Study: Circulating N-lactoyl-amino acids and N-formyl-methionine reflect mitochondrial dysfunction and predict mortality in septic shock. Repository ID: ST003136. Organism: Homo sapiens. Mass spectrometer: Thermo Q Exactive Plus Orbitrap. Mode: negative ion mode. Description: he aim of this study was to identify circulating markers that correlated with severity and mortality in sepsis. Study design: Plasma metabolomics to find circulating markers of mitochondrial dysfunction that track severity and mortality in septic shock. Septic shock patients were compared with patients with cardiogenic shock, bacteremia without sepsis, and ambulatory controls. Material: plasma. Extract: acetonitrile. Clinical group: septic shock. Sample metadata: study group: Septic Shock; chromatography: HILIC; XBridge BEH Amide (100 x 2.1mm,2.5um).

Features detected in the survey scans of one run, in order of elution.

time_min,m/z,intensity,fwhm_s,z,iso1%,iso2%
1.90,168.981,4.1e5,10,-,-,-
1.90,447.206,4.0e5,27,1,37,-
1.90,471.198,3.7e5,8,1,30,-
1.90,735.324,2.9e5,12,1,37,-
1.90,211.030,2.2e5,12,-,-,-
1.90,222.023,1.8e5,20,-,-,-
1.90,238.076,1.7e5,17,-,-,-
1.90,234.114,1.7e5,14,-,-,-
1.90,78.594,1.2e5,7,-,-,-
1.90,212.038,8.3e4,8,-,-,-
1.90,743.310,7.7e4,14,-,-,-
1.90,217.062,7.1e4,16,-,-,-
1.90,516.539,6.4e4,9,-,-,-
1.92,159.118,8.0e5,23,1,16,-
1.92,314.107,7.7e5,16,1,14,-
1.92,156.024,2.0e5,12,-,-,-
1.92,220.976,1.8e5,10,-,-,-
1.92,181.995,1.5e5,9,-,-,-
1.92,383.161,1.4e5,23,-,-,-
1.92,353.378,1.3e5,9,-,-,-
1.92,108.020,1.1e5,10,-,-,-
1.92,390.141,1.1e5,15,-,-,-
1.92,208.065,9.9e4,14,-,-,-
1.92,354.186,9.4e4,8,-,-,-
1.92,99.009,8.2e4,5,-,-,-
1.92,129.041,7.2e4,30,-,-,-
1.92,164.986,6.9e4,16,-,-,-
1.92,90.010,6.1e4,14,-,-,-
1.94,188.072,1.1e6,17,1,13,-
1.94,254.982,6.3e5,8,-,-,-
1.94,223.055,2.4e5,16,-,-,-
1.94,414.073,1.9e5,7,-,-,-
1.94,683.225,1.3e5,12,-,-,-
1.94,116.080,1.2e5,16,-,-,-
1.94,121.041,8.1e4,8,-,-,-
1.96,87.045,5.7e5,23,-,-,-
1.96,99.020,1.7e5,17,-,-,-
1.96,120.045,1.4e5,21,-,-,-
1.96,523.045,1.2e5,8,-,-,-
1.96,710.337,9.0e4,13,-,-,-
1.96,399.973,8.7e4,14,-,-,-
1.96,255.069,8.1e4,7,-,-,-
1.96,257.176,6.9e4,21,-,-,-
1.98,391.286,3.5e5,30,-,-,-
1.98,283.076,1.8e5,12,-,-,-
1.98,90.986,1.5e5,19,-,-,-
1.98,221.039,1.4e5,15,-,-,-
1.98,221.067,1.4e5,15,-,-,-
1.98,179.038,9.3e4,24,-,-,-
1.98,632.204,7.8e4,12,-,-,-
1.98,299.074,7.2e4,15,-,-,-
1.98,469.208,7.1e4,12,-,-,-
1.98,347.171,7.1e4,23,-,-,-
1.98,434.291,6.2e4,16,-,-,-
1.98,473.260,6.1e4,13,-,-,-
1.98,134.047,6.1e4,21,-,-,-
2.00,681.209,4.6e5,17,1,50,-
2.00,72.582,3.8e5,10,-,-,-
2.00,160.040,1.6e5,13,-,-,-
2.00,127.076,1.4e5,22,-,-,-
2.00,362.041,1.0e5,12,-,-,-
2.00,72.581,9.2e4,10,-,-,-
2.00,621.081,7.1e4,8,-,-,-
2.00,227.129,6.5e4,14,-,-,-
2.00,135.971,6.3e4,21,-,-,-
2.00,219.023,5.9e4,13,-,-,-
2.02,816.209,6.8e5,20,1,37,16
2.02,301.051,5.7e5,21,-,-,-
2.02,398.971,5.1e5,13,-,-,-
2.02,871.327,4.0e5,26,1,35,-
2.02,715.315,2.6e5,17,1,34,-
2.02,256.053,2.3e5,19,-,-,-
2.02,798.343,1.7e5,13,1,55,-
2.02,163.051,1.5e5,12,-,-,-
2.02,438.646,1.4e5,20,-,-,-
2.02,552.132,1.2e5,9,-,-,-
2.02,78.595,1.2e5,10,-,-,-
2.02,72.693,1.1e5,13,-,-,-
2.02,527.210,1.0e5,12,-,-,-
2.02,361.105,9.1e4,6,-,-,-
2.02,353.087,8.1e4,5,-,-,-
2.02,429.234,5.8e4,12,-,-,-
2.04,117.071,5.0e5,5,-,-,-
2.04,179.035,3.3e5,20,-,-,-
2.04,451.307,2.2e5,22,-,-,-
2.04,438.177,2.2e5,33,-,-,-
2.04,761.271,1.5e5,21,-,-,-
2.04,74.763,1.1e5,19,-,-,-
2.04,392.289,9.7e4,21,-,-,-
2.04,612.144,8.1e4,29,-,-,-
2.04,99.009,8.0e4,7,-,-,-
2.04,515.772,7.5e4,12,-,-,-
2.04,601.172,7.1e4,16,-,-,-
2.04,380.143,6.1e4,13,-,-,-
2.04,475.165,5.9e4,12,-,-,-
2.06,207.089,1.1e6,21,1,13,-
2.06,175.113,2.8e5,22,-,-,-
2.06,125.036,2.4e5,13,-,-,-
2.06,136.040,2.2e5,19,-,-,-
2.06,160.106,1.8e5,21,-,-,-
2.06,175.051,1.4e5,33,-,-,-
2.06,242.176,1.1e5,20,-,-,-
2.06,158.952,1.1e5,12,-,-,-
2.06,186.056,8.9e4,14,-,-,-
2.08,299.032,3.6e5,9,-,-,-
2.08,299.064,3.4e5,21,-,-,-
2.08,299.028,3.2e5,20,-,-,-
2.08,127.040,2.6e5,17,-,-,-
2.08,237.113,1.2e5,22,-,-,-
2.08,211.061,1.1e5,16,-,-,-
2.08,94.030,9.8e4,27,-,-,-
2.08,222.765,7.4e4,14,-,-,-
2.08,886.554,7.1e4,8,-,-,-
2.10,519.223,7.8e5,28,-,-,-
2.10,147.045,6.3e5,12,1,15,-
2.10,115.004,3.5e5,13,-,-,-
2.10,302.045,2.9e5,20,-,-,-
2.10,191.108,1.5e5,29,-,-,-
2.10,376.077,1.1e5,28,-,-,-
2.10,258.055,9.4e4,17,-,-,-
2.10,579.350,7.4e4,13,-,-,-
2.10,462.085,6.8e4,6,-,-,-
2.10,92.051,6.7e4,17,-,-,-
2.12,93.035,8.2e5,21,-,-,-
2.12,547.201,5.9e5,24,2,70,-
2.12,353.376,2.2e5,16,-,-,-
2.12,463.224,1.5e5,27,-,-,-
2.12,354.142,1.3e5,17,-,-,-
2.12,516.124,1.2e5,9,-,-,-
2.12,400.057,1.2e5,13,-,-,-
2.12,337.005,1.1e5,10,-,-,-
2.12,124.052,8.4e4,9,-,-,-
2.12,400.954,8.1e4,9,-,-,-
2.12,354.146,8.0e4,9,-,-,-
2.12,464.695,7.9e4,13,-,-,-
2.12,300.200,7.7e4,24,-,-,-
2.12,452.310,7.7e4,27,-,-,-
2.13,107.050,8.7e5,6,-,-,-
2.13,140.919,4.8e5,13,-,-,-
2.13,142.917,4.7e5,13,-,-,-
2.13,402.952,8.3e4,8,-,-,-
2.13,167.060,7.6e4,15,-,-,-
2.15,180.842,6.9e5,15,-,-,-
2.15,454.172,4.0e5,16,1,33,-
2.15,461.082,3.1e5,14,-,-,-
2.15,520.227,2.4e5,28,-,-,-
2.15,805.783,1.4e5,9,2,76,-
2.15,302.053,9.2e4,19,-,-,-
2.15,439.148,7.6e4,13,-,-,-
2.15,138.020,6.3e4,19,-,-,-
2.17,870.324,8.7e5,24,-,-,-
2.17,178.844,6.8e5,13,-,-,-
2.17,596.082,6.4e5,12,1,29,95
2.17,100.004,3.1e5,16,-,-,-
2.17,463.080,2.8e5,14,1,23,-
2.17,220.098,2.7e5,23,-,-,-
2.17,299.060,2.3e5,19,-,-,-
2.17,133.068,2.1e5,7,-,-,-
2.17,480.050,1.8e5,6,-,-,-
2.17,194.049,1.4e5,15,-,-,-
2.17,299.215,1.2e5,21,-,-,-
2.17,181.842,8.5e4,13,-,-,-
2.17,577.375,8.1e4,7,-,-,-
2.17,467.155,7.8e4,25,-,-,-
2.17,105.038,7.8e4,20,-,-,-
2.17,339.002,6.6e4,7,-,-,-
2.17,135.071,6.5e4,17,-,-,-
2.19,348.103,2.7e5,36,-,-,-
2.19,232.975,2.3e5,12,-,-,-
2.19,466.705,2.0e5,15,-,-,-
2.19,230.978,1.9e5,9,-,-,-
2.19,133.071,1.7e5,13,-,-,-
2.19,221.130,1.6e5,15,-,-,-
2.19,194.997,1.6e5,14,-,-,-
2.19,134.073,1.5e5,7,-,-,-
2.19,257.078,1.5e5,13,-,-,-
2.19,99.009,1.3e5,9,-,-,-
2.19,173.036,7.7e4,12,-,-,-
2.19,169.850,6.5e4,13,-,-,-
2.21,331.130,4.5e5,27,1,22,-
2.21,200.129,3.6e5,22,-,-,-
2.21,151.076,1.3e5,16,-,-,-
2.21,194.057,1.1e5,8,-,-,-
2.21,576.231,9.6e4,23,-,-,-
2.21,166.095,9.2e4,16,-,-,-
2.21,140.986,8.5e4,14,-,-,-
2.21,199.134,7.2e4,10,-,-,-
2.23,119.050,1.0e6,21,1,9,-
2.23,465.704,9.1e5,26,2,56,-
2.23,72.993,5.7e5,15,-,-,-
2.23,78.917,3.4e5,6,-,-,-
2.23,353.383,3.3e5,10,1,20,-
2.23,183.103,2.4e5,33,-,-,-
2.23,147.066,1.7e5,14,-,-,-
2.23,158.106,1.5e5,20,-,-,-
2.23,201.113,1.4e5,43,-,-,-
2.23,133.117,1.2e5,17,-,-,-
2.23,669.209,1.0e5,19,-,-,-
2.23,132.067,9.4e4,8,-,-,-
2.23,112.015,7.8e4,16,-,-,-
2.23,288.782,7.4e4,15,-,-,-
2.23,135.971,6.8e4,16,-,-,-
2.23,433.386,5.8e4,7,-,-,-
2.25,490.177,9.2e5,33,1,27,-
2.25,167.035,4.6e5,17,-,-,-
2.25,541.145,2.8e5,9,1,28,81
2.25,580.362,2.8e5,26,-,-,-
2.25,318.110,2.7e5,23,-,-,-
2.25,72.582,1.6e5,6,-,-,-
2.25,134.074,1.5e5,12,-,-,-
2.25,582.378,1.5e5,19,-,-,-
2.25,579.350,1.1e5,13,-,-,-
2.25,108.022,1.1e5,12,-,-,-
2.25,467.207,9.6e4,16,-,-,-
2.25,762.275,7.7e4,6,-,-,-
2.27,443.244,8.1e5,16,1,26,-
2.27,123.045,2.3e5,17,-,-,-
2.27,88.292,2.3e5,30,-,-,-
2.27,449.082,2.2e5,9,-,-,-
2.27,343.213,2.1e5,30,-,-,-
2.27,106.043,2.0e5,16,-,-,-
2.27,117.019,1.5e5,15,-,-,-
2.27,115.015,1.4e5,9,-,-,-
2.27,275.108,1.2e5,6,-,-,-
2.27,581.244,1.1e5,37,-,-,-
2.27,264.124,1.1e5,14,-,-,-
2.27,505.220,1.1e5,8,-,-,-
2.27,519.732,1.0e5,17,-,-,-
2.27,537.331,9.7e4,21,-,-,-
2.27,92.026,8.3e4,15,-,-,-
2.27,297.182,7.3e4,24,-,-,-
2.27,351.145,7.1e4,27,-,-,-
2.27,390.979,6.9e4,6,-,-,-
2.27,117.075,6.9e4,8,-,-,-
2.29,91.056,3.3e5,16,-,-,-
2.29,91.040,2.6e5,17,-,-,-
2.29,200.075,2.6e5,22,-,-,-
2.29,352.946,2.6e5,9,-,-,-
2.29,319.005,2.1e5,8,-,-,-
2.29,390.141,1.9e5,14,-,-,-
2.29,122.037,1.7e5,20,-,-,-
2.29,426.055,1.6e5,22,-,-,-
2.29,329.176,1.6e5,29,-,-,-
2.29,451.080,1.5e5,10,-,-,-
2.29,321.003,1.5e5,11,-,-,-
2.29,99.009,1.3e5,11,-,-,-
2.29,177.122,1.1e5,20,-,-,-
2.29,221.131,1.1e5,6,-,-,-
2.29,561.332,1.0e5,13,-,-,-
2.29,166.027,9.5e4,16,-,-,-
2.29,521.251,9.2e4,12,-,-,-
2.29,304.125,8.9e4,17,-,-,-
2.29,119.087,8.7e4,16,-,-,-
2.29,221.011,8.7e4,9,-,-,-
2.29,147.082,8.2e4,36,-,-,-
2.29,249.034,7.9e4,21,-,-,-
2.29,319.095,7.8e4,21,-,-,-
2.29,124.040,6.1e4,13,-,-,-
2.31,267.124,9.7e5,20,1,18,-
2.31,157.102,8.9e5,20,-,-,-
2.31,178.132,7.5e5,20,-,-,-
2.31,165.092,6.6e5,20,-,-,-
2.31,331.192,5.4e5,33,1,28,-
2.31,356.169,3.9e5,31,-,-,-
2.31,135.045,3.8e5,16,-,-,-
2.31,317.106,3.6e5,16,-,-,-
2.31,218.046,3.4e5,21,-,-,-
2.31,132.058,2.3e5,19,-,-,-
2.31,316.147,1.7e5,14,-,-,-
2.31,361.203,1.5e5,24,-,-,-
2.31,151.007,1.3e5,16,-,-,-
2.31,345.155,1.1e5,22,-,-,-
2.31,370.136,1.0e5,22,-,-,-
2.31,485.239,1.0e5,9,-,-,-
2.31,729.311,9.7e4,9,1,71,-
2.31,229.145,9.6e4,32,-,-,-
2.31,283.130,9.3e4,7,-,-,-
2.31,261.631,9.2e4,22,-,-,-
2.31,597.268,9.0e4,10,-,-,-
2.31,716.317,8.6e4,13,-,-,-
2.31,505.175,8.3e4,8,-,-,-
2.31,359.154,7.7e4,14,-,-,-
2.33,582.263,8.0e5,11,1,37,12
2.33,167.083,4.7e5,18,-,-,-
2.33,403.142,4.6e5,13,1,22,-
2.33,78.595,3.6e5,8,-,-,-
2.33,578.347,3.1e5,28,-,-,-
2.33,391.135,2.6e5,18,1,31,-
2.33,131.066,1.7e5,7,-,-,-
2.33,815.386,1.6e5,12,1,60,-
2.33,464.696,1.5e5,7,-,-,-
2.33,78.706,1.3e5,7,-,-,-
2.33,593.247,1.3e5,9,-,-,-
2.33,113.061,1.3e5,21,-,-,-
2.33,457.172,1.3e5,8,-,-,-
2.33,558.234,1.1e5,8,-,-,-
2.33,133.015,1.1e5,17,-,-,-
2.33,240.082,9.2e4,11,-,-,-
2.33,465.226,8.1e4,11,-,-,-
2.33,716.451,7.4e4,8,-,-,-
2.35,389.138,8.4e5,15,-,-,-
2.35,303.122,4.8e5,16,-,-,-
2.35,723.324,3.9e5,11,1,50,-
2.35,149.047,3.3e5,11,-,-,-
2.35,435.163,2.1e5,27,-,-,-
2.35,663.223,2.0e5,11,-,-,-
2.35,406.142,2.0e5,13,-,-,-
2.35,453.086,1.9e5,9,-,-,-
2.35,548.214,9.6e4,5,-,-,-
2.35,148.077,8.5e4,20,-,-,-
2.35,479.298,6.0e4,12,-,-,-
2.37,554.346,6.0e5,22,1,32,-
2.37,129.019,3.5e5,16,-,-,-
2.37,590.261,2.4e5,11,1,42,-
2.37,125.047,2.0e5,12,-,-,-
2.37,145.087,1.8e5,21,-,-,-
2.37,223.125,1.7e5,5,-,-,-
2.37,199.109,1.4e5,11,-,-,-
2.37,106.044,1.1e5,14,-,-,-
2.37,492.215,7.7e4,8,-,-,-
2.37,143.046,7.5e4,7,-,-,-
2.37,259.109,6.3e4,21,-,-,-
2.39,239.079,8.7e5,13,-,-,-
2.39,130.066,4.5e5,15,-,-,-
2.39,181.051,4.5e5,20,1,13,-
2.39,551.236,3.6e5,8,1,26,-
2.39,171.056,3.1e5,23,-,-,-
2.39,524.279,1.4e5,16,-,-,-
2.39,243.100,1.4e5,13,-,-,-
2.39,310.059,6.9e4,9,-,-,-
2.39,309.207,6.3e4,5,-,-,-
2.39,418.162,6.3e4,11,-,-,-
2.39,139.051,6.2e4,12,-,-,-
2.39,844.606,5.9e4,7,-,-,-
2.41,579.250,9.4e5,47,-,-,-
2.41,174.056,6.6e5,16,1,11,-
2.41,181.054,1.9e5,9,-,-,-
2.41,480.310,1.7e5,16,-,-,-
2.41,241.075,1.4e5,9,-,-,-
2.41,275.056,1.4e5,9,-,-,-
2.41,437.143,8.7e4,11,-,-,-
2.41,182.094,7.4e4,12,-,-,-
2.41,368.144,6.1e4,15,-,-,-
2.43,194.046,8.8e5,22,-,-,-
2.43,180.013,7.4e5,16,-,-,-
2.43,85.066,3.9e5,20,-,-,-
2.43,249.063,2.1e5,12,-,-,-
2.43,265.065,1.4e5,15,-,-,-
2.43,497.121,1.4e5,11,-,-,-
2.43,131.022,1.3e5,14,-,-,-
2.43,753.334,8.2e4,11,-,-,-
2.43,127.001,7.9e4,7,-,-,-
2.43,278.992,7.9e4,8,-,-,-
2.43,158.061,6.8e4,8,-,-,-
2.45,85.005,1.0e6,40,-,-,-
2.45,83.025,7.9e5,41,-,-,-
2.45,309.055,4.8e5,19,-,-,-
2.45,478.294,2.7e5,22,-,-,-
2.45,168.041,2.5e5,12,-,-,-
2.45,124.002,1.7e5,18,-,-,-
2.45,131.077,1.7e5,14,-,-,-
2.45,213.074,7.1e4,7,-,-,-
2.47,260.064,9.6e4,6,-,-,-
2.49,580.243,2.7e5,44,-,-,-
2.49,169.123,2.2e5,21,-,-,-
2.49,597.241,6.9e4,8,-,-,-
2.49,272.169,6.5e4,15,-,-,-
2.51,134.895,4.3e5,11,-,-,-
2.51,476.278,2.5e5,22,-,-,-
2.51,136.892,1.4e5,11,-,-,-
2.51,195.049,9.9e4,22,-,-,-
2.51,187.061,6.5e4,15,-,-,-
2.53,465.703,6.9e5,11,2,72,-
2.53,94.981,5.5e5,11,-,-,-
2.53,395.208,2.4e5,34,-,-,-
2.53,452.278,1.4e5,21,-,-,-
2.53,134.028,1.1e5,18,-,-,-
2.53,567.231,8.8e4,9,-,-,-
2.53,145.014,6.4e4,11,-,-,-
2.54,471.242,1.3e6,11,1,29,-
2.54,178.018,1.2e6,16,1,8,-
2.54,186.114,1.1e6,18,1,10,-
2.54,657.332,9.8e5,11,1,42,-
2.54,255.631,8.8e5,23,2,29,-
2.54,319.140,7.8e5,16,-,-,-
2.54,469.227,6.6e5,9,1,22,-
2.54,89.025,5.9e5,85,-,-,-
2.54,343.140,4.1e5,23,-,-,-
2.54,288.453,3.9e5,11,-,-,-
2.54,209.046,3.3e5,11,-,-,-
2.54,465.322,2.6e5,9,1,28,-
2.54,285.208,2.6e5,21,-,-,-
2.54,407.170,2.5e5,7,-,-,-
2.54,387.658,2.5e5,6,-,-,-
2.54,279.614,2.5e5,12,-,-,-
2.54,127.999,2.4e5,16,-,-,-
2.54,616.203,2.3e5,15,1,42,-
2.54,172.958,2.2e5,8,-,-,-
2.54,150.002,1.8e5,12,-,-,-
2.54,184.000,1.7e5,8,-,-,-
